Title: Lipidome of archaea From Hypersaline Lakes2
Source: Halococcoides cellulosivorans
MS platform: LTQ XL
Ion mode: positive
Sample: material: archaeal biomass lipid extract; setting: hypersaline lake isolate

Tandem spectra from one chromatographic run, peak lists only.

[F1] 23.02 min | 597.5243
126.956 (5)
155.104 (32)
169.194 (5)
173.118 (100)
177.174 (5)
198.228 (7)
228.940 (4)
247.196 (28)
381.050 (5)
423.301 (6)
425.377 (16)
505.510 (30)
506.710 (7)
523.452 (57)
578.910 (10)
579.631 (4)
580.655 (11)

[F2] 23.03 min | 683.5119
177.133 (36)
221.202 (27)
265.134 (34)
309.253 (37)
313.334 (56)
353.302 (28)
357.288 (74)
358.400 (14)
371.305 (11)
397.318 (15)
441.302 (11)
459.275 (100)
460.376 (17)
463.494 (11)
507.578 (12)
551.564 (13)
595.567 (43)
639.522 (50)

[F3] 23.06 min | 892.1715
521.652 (7)
527.528 (31)
549.339 (30)
591.501 (10)
597.527 (19)
618.836 (7)
619.461 (100)
663.578 (14)
739.838 (29)
831.434 (7)
845.514 (8)
855.620 (13)
857.206 (9)
871.531 (11)
872.572 (15)
873.905 (32)
874.857 (10)
889.582 (54)

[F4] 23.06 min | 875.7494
211.059 (15)
373.361 (16)
443.432 (18)
453.268 (15)
509.372 (15)
523.397 (11)
527.491 (100)
528.357 (9)
577.571 (8)
595.544 (18)
596.664 (10)
597.522 (96)
598.506 (31)
801.721 (19)
802.839 (11)
857.129 (6)
857.776 (9)
873.794 (92)

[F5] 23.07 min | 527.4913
125.071 (7)
140.948 (5)
155.145 (33)
173.119 (100)
247.152 (33)
355.413 (6)
435.156 (5)
453.352 (74)
509.389 (28)

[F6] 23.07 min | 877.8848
211.080 (30)
373.336 (30)
405.493 (42)
427.393 (29)
443.363 (76)
444.532 (19)
509.408 (19)
527.453 (97)
528.450 (37)
597.549 (100)
598.548 (30)
723.709 (81)
724.754 (26)
801.699 (27)
803.714 (56)
804.805 (37)
859.757 (16)
875.753 (16)

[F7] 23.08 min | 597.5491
126.003 (5)
169.196 (10)
173.193 (100)
211.792 (4)
229.246 (14)
247.156 (40)
248.264 (5)
268.069 (7)
407.482 (14)
425.468 (30)
426.489 (20)
505.490 (56)
523.348 (68)
524.563 (9)
561.491 (13)
562.659 (5)
579.712 (32)
580.534 (10)

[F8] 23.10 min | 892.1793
527.482 (25)
549.428 (20)
595.221 (5)
597.466 (19)
619.550 (100)
657.009 (4)
739.106 (4)
739.974 (20)
819.823 (4)
833.865 (4)
844.904 (7)
855.538 (4)
873.044 (17)
873.896 (5)
874.702 (7)
875.771 (6)
889.746 (31)

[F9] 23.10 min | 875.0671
211.066 (10)
247.210 (6)
333.391 (5)
373.414 (9)
443.397 (18)
453.340 (14)
509.465 (6)
523.514 (13)
527.469 (65)
528.501 (12)
579.538 (6)
595.546 (22)
597.604 (100)
598.627 (16)
801.684 (22)
855.751 (5)
857.807 (9)
872.759 (44)

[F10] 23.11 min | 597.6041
140.926 (6)
155.117 (29)
165.205 (4)
173.048 (100)
228.980 (9)
247.242 (54)
443.456 (12)
506.569 (5)
523.431 (73)
540.750 (6)
579.610 (16)

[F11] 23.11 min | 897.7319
549.455 (100)
550.511 (23)
619.526 (50)
620.553 (16)
743.795 (13)
744.870 (7)
745.814 (9)
895.790 (7)

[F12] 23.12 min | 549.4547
177.055 (9)
195.077 (4)
269.169 (4)
395.452 (100)
396.414 (21)
457.519 (40)
458.450 (12)
475.421 (10)
531.509 (22)
532.426 (4)

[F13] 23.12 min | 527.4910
155.079 (29)
173.028 (100)
210.995 (6)
247.127 (19)
337.401 (5)
453.363 (48)
454.466 (14)
509.367 (10)

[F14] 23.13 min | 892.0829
247.241 (4)
527.584 (21)
549.442 (20)
597.549 (16)
619.448 (100)
739.873 (22)
872.600 (5)
873.677 (8)
875.813 (4)
889.704 (12)

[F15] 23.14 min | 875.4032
211.112 (11)
373.294 (7)
405.490 (30)
443.426 (15)
453.434 (10)
509.366 (6)
523.436 (10)
527.390 (77)
528.400 (12)
595.529 (19)
597.482 (100)
598.550 (27)
701.850 (6)
801.688 (12)
802.857 (6)
857.770 (6)
872.799 (34)
873.740 (45)

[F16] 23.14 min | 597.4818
139.173 (5)
155.101 (23)
173.084 (100)
210.956 (8)
229.151 (14)
247.228 (23)
248.205 (4)
406.366 (7)
425.207 (15)
426.361 (6)
443.378 (24)
444.310 (10)
505.535 (16)
506.556 (10)
523.576 (56)
524.668 (24)
579.499 (9)

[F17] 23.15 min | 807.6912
211.181 (30)
339.236 (33)
355.363 (7)
356.845 (14)
373.278 (85)
374.425 (16)
435.414 (18)
509.351 (25)
510.474 (12)
527.550 (66)
528.490 (13)
653.611 (100)
654.671 (31)
733.585 (73)
734.712 (38)
789.682 (18)
790.648 (13)
805.747 (33)

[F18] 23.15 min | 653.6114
197.197 (10)
339.890 (7)
373.179 (100)
374.131 (9)
636.118 (5)

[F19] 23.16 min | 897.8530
549.403 (100)
550.443 (25)
617.514 (6)
619.474 (55)
620.519 (19)
743.978 (11)
744.913 (4)
745.936 (5)
895.917 (8)

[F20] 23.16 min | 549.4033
177.122 (11)
269.155 (6)
395.453 (100)
396.409 (14)
457.453 (41)
458.469 (8)
475.410 (6)
531.431 (22)

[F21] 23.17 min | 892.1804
247.186 (6)
527.410 (15)
549.398 (20)
597.547 (16)
598.525 (4)
619.583 (100)
739.889 (9)
873.782 (6)
889.583 (4)

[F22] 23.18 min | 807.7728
211.144 (33)
337.409 (18)
338.832 (14)
357.288 (72)
358.396 (17)
373.368 (78)
374.433 (17)
435.459 (17)
509.491 (35)
527.382 (74)
528.440 (14)
652.925 (11)
653.587 (100)
654.516 (28)
733.660 (73)
734.858 (31)
789.649 (29)
805.622 (21)

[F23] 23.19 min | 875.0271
211.147 (11)
247.093 (11)
373.288 (8)
405.454 (22)
443.442 (22)
453.396 (8)
509.533 (8)
523.517 (9)
527.501 (69)
528.500 (13)
595.456 (21)
596.969 (14)
597.585 (100)
598.564 (29)
701.802 (10)
791.717 (12)
801.751 (13)
872.691 (44)

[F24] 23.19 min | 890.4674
247.134 (10)
527.435 (33)
549.355 (42)
593.677 (8)
595.098 (6)
597.576 (100)
598.669 (30)
617.563 (16)
663.548 (7)
719.320 (6)
843.696 (7)
851.988 (6)
852.892 (8)
871.503 (29)
872.570 (17)
873.835 (7)
887.773 (55)
888.665 (17)

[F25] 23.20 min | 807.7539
183.150 (8)
211.067 (29)
339.309 (33)
357.329 (77)
358.293 (11)
373.335 (85)
374.369 (14)
435.459 (11)
509.436 (28)
527.448 (69)
528.457 (14)
653.580 (100)
654.659 (33)
733.679 (71)
734.654 (29)
789.588 (24)
790.679 (9)
805.726 (13)

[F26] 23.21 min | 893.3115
527.462 (14)
549.450 (14)
597.601 (7)
598.562 (5)
619.514 (100)
620.549 (23)
739.817 (9)

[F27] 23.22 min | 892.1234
247.094 (5)
527.369 (17)
549.584 (18)
597.458 (20)
598.596 (6)
619.574 (100)
739.913 (7)

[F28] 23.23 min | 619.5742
177.073 (6)
465.473 (82)
527.512 (100)
545.551 (4)
601.543 (18)

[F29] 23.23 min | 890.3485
247.228 (6)
527.493 (31)
549.519 (29)
597.508 (100)
598.551 (31)
663.518 (4)
738.013 (4)
870.597 (6)
871.656 (7)
872.689 (6)
887.829 (9)

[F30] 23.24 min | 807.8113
211.122 (28)
339.366 (24)
355.272 (7)
357.403 (64)
358.408 (8)
373.298 (76)
374.420 (17)
435.411 (10)
509.389 (29)
510.521 (7)
527.479 (50)
528.461 (14)
653.584 (100)
654.660 (28)
733.653 (60)
734.698 (24)
789.638 (13)
790.661 (8)

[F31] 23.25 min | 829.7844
457.459 (15)
675.765 (100)
676.779 (45)
677.924 (7)
755.740 (4)
811.776 (14)
812.707 (7)
829.785 (33)

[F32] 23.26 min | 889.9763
527.521 (16)
549.515 (23)
597.585 (100)
598.629 (14)
617.438 (5)
872.156 (5)
887.707 (6)

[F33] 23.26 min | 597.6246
155.027 (23)
173.036 (100)
229.138 (5)
247.202 (14)
425.400 (20)
426.463 (5)
443.423 (27)
444.374 (7)
505.499 (34)
506.548 (7)
523.387 (60)
524.511 (19)
561.476 (8)
579.388 (10)

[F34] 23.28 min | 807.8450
197.103 (8)
211.054 (34)
339.220 (37)
340.316 (10)
357.351 (54)
373.344 (78)
374.385 (13)
435.447 (19)
436.462 (7)
509.474 (40)
527.382 (76)
528.402 (22)
653.513 (100)
654.518 (31)
733.660 (68)
734.686 (27)
789.705 (27)
790.721 (11)

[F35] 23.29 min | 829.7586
457.400 (14)
675.919 (100)
676.819 (36)
677.893 (6)
755.749 (4)
811.764 (14)
812.792 (6)
829.749 (28)

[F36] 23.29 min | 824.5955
523.620 (48)
537.440 (24)
547.521 (21)
548.990 (14)
549.659 (35)
551.132 (50)
551.766 (100)
552.772 (34)
553.631 (19)
565.796 (11)
577.762 (13)
579.922 (13)
778.196 (17)
804.806 (40)
805.678 (37)
806.697 (25)
807.520 (13)
822.530 (61)

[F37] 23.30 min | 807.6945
169.096 (5)
197.202 (6)
211.020 (33)
339.305 (25)
355.189 (5)
357.289 (67)
373.364 (74)
435.505 (16)
453.311 (10)
491.396 (6)
509.410 (28)
527.496 (67)
653.542 (100)
654.449 (17)
733.646 (64)
789.703 (18)
790.623 (9)
791.237 (6)

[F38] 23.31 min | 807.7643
183.131 (8)
211.147 (32)
338.700 (10)
339.397 (32)
357.370 (53)
358.355 (12)
373.291 (77)
374.365 (15)
435.531 (9)
509.440 (26)
527.479 (52)
528.449 (15)
653.482 (100)
654.558 (25)
733.604 (60)
734.753 (31)
789.687 (25)
790.716 (9)

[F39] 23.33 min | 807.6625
169.188 (7)
183.144 (9)
197.121 (10)
211.180 (30)
356.772 (10)
357.443 (60)
373.219 (85)
374.285 (8)
453.465 (7)
509.328 (24)
527.525 (65)
653.526 (100)
654.449 (9)
733.675 (87)
734.647 (11)
789.759 (12)

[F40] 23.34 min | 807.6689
183.162 (6)
197.134 (6)
211.055 (27)
225.149 (4)
339.394 (35)
355.319 (7)
357.326 (68)
373.335 (69)
435.338 (18)
453.381 (6)
509.402 (28)
527.536 (60)
653.539 (100)
733.632 (80)
789.633 (22)

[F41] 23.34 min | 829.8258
457.477 (16)
675.783 (100)
676.738 (38)
677.825 (9)
755.766 (5)
811.765 (14)
812.813 (7)

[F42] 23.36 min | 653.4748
210.849 (5)
357.399 (12)
372.837 (13)
373.455 (100)
374.309 (20)

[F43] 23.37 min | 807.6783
197.018 (7)
211.156 (20)
301.369 (4)
339.392 (24)
355.311 (5)
357.334 (43)
372.738 (5)
373.389 (51)
435.410 (9)
453.523 (6)
491.537 (5)
509.467 (30)
527.458 (46)
635.477 (6)
653.528 (100)
733.686 (64)
789.709 (21)

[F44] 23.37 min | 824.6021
313.264 (16)
448.541 (22)
523.643 (40)
537.857 (15)
544.601 (14)
549.679 (49)
550.576 (25)
551.622 (100)
578.565 (13)
579.660 (49)
721.565 (25)
787.547 (20)
788.557 (31)
796.433 (16)
805.732 (19)
806.980 (46)
807.746 (30)
822.932 (94)

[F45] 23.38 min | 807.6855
173.049 (7)
197.212 (8)
211.067 (48)
337.383 (25)
357.324 (66)
373.321 (75)
374.279 (14)
435.523 (14)
453.454 (6)
491.484 (5)
509.494 (45)
527.433 (70)
528.505 (12)
653.602 (100)
654.582 (26)
733.619 (68)
734.787 (20)
789.875 (31)

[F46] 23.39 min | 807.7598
197.187 (9)
211.178 (28)
338.718 (9)
357.403 (58)
373.246 (88)
374.414 (20)
435.425 (15)
453.490 (6)
509.424 (32)
510.430 (6)
527.486 (63)
528.480 (13)
653.543 (100)
654.605 (35)
733.632 (69)
734.581 (27)
789.690 (19)
790.714 (7)

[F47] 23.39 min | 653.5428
140.943 (4)
155.005 (6)
373.406 (100)
374.255 (16)

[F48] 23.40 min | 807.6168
183.200 (5)
197.137 (10)
211.191 (22)
223.170 (5)
339.328 (14)
355.350 (5)
357.413 (59)
373.359 (64)
435.420 (15)
509.448 (19)
527.453 (42)
653.642 (100)
733.636 (63)
789.671 (21)

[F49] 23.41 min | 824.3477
225.081 (11)
523.412 (83)
524.801 (14)
535.539 (24)
549.579 (30)
550.855 (17)
551.781 (67)
552.596 (55)
577.638 (37)
651.672 (13)
764.672 (22)
771.566 (15)
804.892 (90)
805.929 (45)
806.620 (23)
807.890 (23)
821.591 (100)
822.708 (90)

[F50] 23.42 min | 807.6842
211.039 (40)
224.910 (7)
337.407 (28)
338.700 (15)
355.284 (13)
373.245 (88)
374.265 (24)
435.484 (14)
509.450 (33)
510.485 (11)
527.390 (77)
528.492 (7)
653.563 (100)
654.599 (34)
733.746 (78)
734.683 (22)
789.695 (18)
790.773 (8)

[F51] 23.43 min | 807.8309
197.178 (8)
211.079 (27)
338.877 (10)
357.374 (58)
358.359 (8)
373.272 (71)
374.340 (8)
435.478 (12)
453.431 (12)
509.486 (28)
527.486 (54)
528.438 (14)
653.561 (100)
654.689 (38)
733.595 (64)
734.716 (22)
789.667 (20)
790.727 (10)

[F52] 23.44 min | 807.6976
183.161 (5)
211.120 (23)
337.318 (17)
339.355 (24)
355.277 (5)
357.390 (61)
373.383 (53)
435.478 (14)
453.535 (9)
509.484 (21)
527.448 (44)
635.521 (10)
653.618 (100)
733.749 (67)
789.680 (31)

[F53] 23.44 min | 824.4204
355.030 (18)
371.141 (17)
457.444 (15)
523.413 (24)
524.796 (26)
535.575 (15)
549.637 (24)
551.695 (100)
552.875 (17)
563.796 (15)
569.688 (17)
721.397 (24)
761.702 (18)
789.733 (21)
804.873 (23)
805.642 (29)
822.066 (30)
822.901 (71)

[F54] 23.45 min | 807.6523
173.119 (5)
211.084 (33)
338.655 (5)
339.354 (23)
357.198 (64)
373.395 (65)
374.406 (9)
435.499 (12)
509.537 (37)
527.483 (56)
528.457 (11)
635.674 (6)
653.420 (100)
654.569 (27)
733.663 (67)
734.742 (14)
789.841 (22)
790.888 (6)

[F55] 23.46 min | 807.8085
211.166 (30)
339.398 (25)
340.409 (6)
355.272 (7)
357.334 (58)
358.436 (10)
373.291 (74)
374.366 (14)
435.313 (20)
509.526 (29)
527.501 (61)
528.500 (16)
653.528 (100)
654.610 (40)
733.560 (69)
734.709 (26)
789.644 (17)
790.644 (14)

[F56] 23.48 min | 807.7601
211.155 (30)
339.372 (22)
355.424 (7)
357.273 (53)
373.373 (75)
374.364 (12)
435.309 (17)
509.440 (24)
510.439 (7)
527.405 (55)
528.448 (8)
635.509 (5)
653.508 (100)
654.684 (15)
733.671 (59)
734.721 (17)
789.737 (19)
790.826 (7)

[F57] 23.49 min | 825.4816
370.761 (4)
523.564 (5)
537.793 (4)
549.483 (8)
551.700 (32)
552.746 (4)
578.950 (6)
673.809 (6)
771.195 (6)
807.693 (100)
823.376 (12)
823.978 (15)

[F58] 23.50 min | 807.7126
211.150 (27)
339.317 (20)
340.414 (13)
355.425 (9)
357.330 (65)
358.360 (10)
373.336 (88)
435.363 (15)
453.257 (7)
509.369 (26)
510.383 (9)
527.429 (59)
528.394 (11)
653.597 (100)
654.636 (46)
733.644 (74)
734.748 (30)
789.660 (25)

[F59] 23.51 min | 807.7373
173.163 (8)
183.041 (10)
197.141 (11)
211.047 (33)
339.338 (27)
355.441 (8)
357.334 (50)
373.411 (84)
435.522 (8)
509.492 (40)
527.456 (57)
528.355 (6)
653.498 (100)
654.526 (16)
733.679 (76)
734.728 (11)
789.762 (31)

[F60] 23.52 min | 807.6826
211.158 (21)
355.363 (10)
373.352 (62)
435.452 (10)
453.389 (4)
509.482 (37)
527.563 (48)
635.406 (7)
652.913 (5)
653.545 (100)
733.698 (72)
789.651 (23)

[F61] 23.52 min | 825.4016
524.671 (27)
537.917 (9)
539.064 (7)
549.598 (8)
550.809 (16)
551.711 (60)
552.715 (13)
565.545 (16)
578.621 (11)
579.534 (13)
595.354 (10)
600.847 (13)
673.880 (20)
789.941 (10)
807.711 (100)
809.904 (8)
822.852 (27)
823.792 (38)

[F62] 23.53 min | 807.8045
211.062 (30)
337.384 (22)
339.400 (25)
355.283 (10)
357.238 (82)
358.267 (11)
373.371 (94)
374.365 (16)
435.470 (16)
509.414 (40)
527.417 (67)
528.423 (21)
653.529 (100)
654.685 (41)
733.719 (72)
734.702 (30)
789.712 (20)
790.693 (9)

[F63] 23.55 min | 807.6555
173.139 (5)
182.893 (5)
197.075 (6)
211.076 (24)
337.312 (29)
355.142 (5)
357.411 (55)
373.321 (65)
435.530 (14)
509.495 (31)
527.450 (61)
653.488 (100)
733.644 (74)
734.475 (8)
789.585 (22)

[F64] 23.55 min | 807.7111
183.093 (12)
211.127 (24)
339.282 (37)
355.426 (10)
357.324 (62)
358.414 (11)
373.337 (73)
374.435 (17)
435.486 (17)
509.464 (29)
527.375 (65)
528.391 (18)
653.539 (100)
654.597 (33)
733.788 (77)
734.752 (36)
789.724 (31)
790.725 (13)

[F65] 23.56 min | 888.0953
247.060 (100)
248.188 (8)
269.151 (6)
527.403 (74)
528.411 (28)
592.073 (4)
593.129 (7)
593.785 (5)
594.980 (16)
595.645 (19)
596.481 (7)
597.564 (13)
598.511 (7)
615.464 (5)
869.658 (7)
870.721 (4)

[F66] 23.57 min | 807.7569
173.133 (9)
211.112 (30)
355.357 (11)
358.442 (14)
373.289 (75)
374.417 (18)
435.288 (14)
453.349 (12)
509.566 (30)
510.435 (8)
527.422 (75)
528.555 (25)
653.526 (100)
654.621 (36)
733.573 (68)
734.640 (27)
789.615 (24)
790.692 (9)

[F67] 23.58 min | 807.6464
211.158 (27)
223.122 (4)
337.316 (25)
357.378 (73)
373.309 (65)
374.195 (6)
453.499 (17)
509.453 (29)
527.467 (71)
653.493 (100)
654.291 (6)
733.619 (78)
789.661 (26)

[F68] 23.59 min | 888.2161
247.127 (100)
248.193 (4)
269.160 (4)
527.441 (51)
528.433 (11)
590.889 (6)
592.072 (5)
593.083 (11)
593.787 (7)
594.731 (19)
595.487 (18)
596.492 (4)
597.611 (11)
611.546 (5)

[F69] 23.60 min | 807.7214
169.060 (7)
173.037 (6)
211.089 (23)
339.253 (24)
357.355 (64)
373.364 (76)
435.462 (23)
453.507 (6)
509.465 (24)
510.305 (10)
527.364 (67)
528.573 (12)
653.610 (100)
654.540 (18)
733.721 (83)
734.731 (11)
789.502 (25)
790.733 (10)

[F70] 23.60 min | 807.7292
197.163 (8)
211.099 (26)
339.412 (29)
356.825 (8)
357.430 (56)
373.285 (74)
374.342 (8)
435.308 (20)
453.354 (8)
509.508 (26)
527.484 (67)
528.539 (15)
653.565 (100)
654.605 (34)
733.595 (56)
734.699 (25)
789.661 (16)
790.709 (8)

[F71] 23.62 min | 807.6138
173.110 (12)
183.096 (7)
211.053 (44)
225.069 (6)
337.416 (37)
339.369 (25)
355.258 (11)
357.376 (86)
373.332 (84)
435.506 (21)
453.331 (12)
509.445 (35)
527.392 (100)
528.536 (17)
653.648 (83)
733.666 (79)
734.609 (6)
789.812 (22)

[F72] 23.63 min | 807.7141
168.960 (6)
211.099 (33)
225.278 (8)
338.763 (12)
355.023 (12)
373.324 (72)
374.303 (14)
453.381 (8)
509.509 (38)
510.483 (7)
527.499 (65)
528.434 (10)
653.539 (100)
654.738 (28)
733.593 (71)
734.680 (20)
789.520 (22)
790.650 (11)

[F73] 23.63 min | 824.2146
269.172 (10)
395.461 (13)
523.779 (20)
527.323 (15)
535.668 (12)
537.693 (11)
547.557 (39)
549.537 (100)
550.460 (18)
551.656 (95)
577.617 (18)
579.725 (16)
671.609 (34)
747.661 (11)
786.559 (16)
805.622 (19)
821.725 (58)
822.696 (17)

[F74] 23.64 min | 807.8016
173.071 (6)
211.181 (33)
338.689 (10)
339.397 (23)
357.393 (62)
373.251 (67)
374.345 (15)
435.329 (15)
453.425 (9)
509.383 (24)
527.451 (64)
528.539 (21)
653.582 (100)
654.661 (44)
733.545 (72)
734.729 (30)
789.704 (23)
790.686 (7)
